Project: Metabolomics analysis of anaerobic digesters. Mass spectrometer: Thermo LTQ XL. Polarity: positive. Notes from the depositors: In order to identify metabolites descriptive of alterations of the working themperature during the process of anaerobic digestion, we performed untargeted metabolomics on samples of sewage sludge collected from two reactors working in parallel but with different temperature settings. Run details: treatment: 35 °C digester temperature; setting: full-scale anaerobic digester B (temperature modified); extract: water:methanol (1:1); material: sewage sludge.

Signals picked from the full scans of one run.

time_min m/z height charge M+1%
9.10 204.015 1.2e4 - -
9.10 96.921 1.1e4 - -
9.12 86.096 4.3e4 - -
9.12 112.895 1.8e4 - -
9.12 618.843 1.2e4 - -
9.12 122.964 9.8e3 - -
9.13 165.109 6.6e4 - -
9.13 178.125 2.2e4 - -
9.13 455.347 1.9e4 - -
9.13 286.100 1.0e4 - -
9.13 598.370 9.6e3 - -
9.13 158.985 9.3e3 - -
9.15 116.081 1.3e4 - -
9.15 60.057 1.1e4 - -
9.16 656.347 1.3e4 - -
9.16 105.042 1.2e4 - -
9.16 247.166 1.0e4 - -
9.18 643.906 3.1e4 2 46
9.18 86.096 3.0e4 - -
9.18 81.987 2.9e4 - -
9.18 664.334 2.8e4 2 53
9.18 607.375 2.7e4 2 66
9.18 335.110 1.7e4 - -
9.18 628.305 1.7e4 - -
9.19 120.966 1.1e5 - -
9.19 59.061 4.4e4 - -
9.19 653.870 2.8e4 2 90
9.19 325.072 2.6e4 - -
9.19 319.136 1.7e4 - -
9.19 59.073 1.0e4 - -
9.21 203.138 4.4e4 - -
9.21 138.938 2.7e4 - -
9.21 617.841 2.4e4 - -
9.21 155.086 1.8e4 - -
9.21 59.062 1.1e4 - -
9.21 59.047 1.0e4 - -
9.21 170.147 1.0e4 - -
9.21 206.045 9.7e3 - -
9.21 291.083 9.3e3 - -
9.24 643.405 4.2e4 1 34
9.25 182.080 4.6e4 - -
9.25 286.107 2.0e4 - -
9.25 618.342 1.7e4 - -
9.25 288.116 1.7e4 - -
9.27 60.057 1.0e4 - -
9.27 608.835 8.4e3 - -
9.28 398.002 1.2e4 - -
9.30 64.015 3.7e5 - -
9.30 140.001 2.0e5 - -
9.30 639.854 2.1e4 2 63
9.30 650.319 1.5e4 - -
9.30 179.035 1.2e4 - -
9.30 183.047 1.1e4 - -
9.30 146.093 1.1e4 - -
9.30 630.848 9.8e3 - -
9.30 620.384 9.4e3 - -
9.30 632.360 9.4e3 - -
9.30 237.978 8.8e3 - -
9.30 60.349 8.8e3 - -
9.31 665.418 3.5e4 2 102
9.31 675.883 3.3e4 2 79
9.31 629.390 3.2e4 2 59
9.31 316.985 1.6e4 - -
9.31 363.162 1.5e4 - -
9.31 464.299 1.1e4 - -
9.31 182.031 9.7e3 - -
9.31 163.132 8.2e3 - -
9.33 686.347 1.9e4 2 75
9.33 96.921 1.5e4 - -
9.33 662.370 1.3e4 - -
9.33 700.375 9.9e3 - -
9.34 678.360 1.5e4 - -
9.34 306.263 1.4e4 - -
9.34 672.834 1.3e4 - -
9.34 480.279 1.1e4 - -
9.34 611.354 1.1e4 - -
9.36 60.057 1.2e4 - -
9.37 120.966 1.3e5 - -
9.37 379.136 2.2e4 - -
9.37 419.276 1.2e4 - -
9.39 117.113 3.6e4 - -
9.39 112.895 2.4e4 - -
9.39 278.955 2.3e4 - -
9.39 330.042 1.9e4 - -
9.39 77.071 8.2e3 - -
9.40 60.044 3.4e5 - -
9.40 170.128 8.2e4 - -
9.40 287.036 4.4e4 - -
9.40 150.058 2.8e4 - -
9.40 651.402 2.2e4 - -
9.40 463.302 1.8e4 - -
9.40 708.863 1.6e4 - -
9.40 98.975 1.5e4 - -
9.40 131.162 8.8e3 - -
9.40 411.320 8.8e3 - -
9.42 687.432 3.1e4 2 66
9.42 304.062 1.9e4 - -
9.42 105.042 1.3e4 - -
9.43 179.048 4.0e4 - -
9.43 697.897 2.9e4 2 67
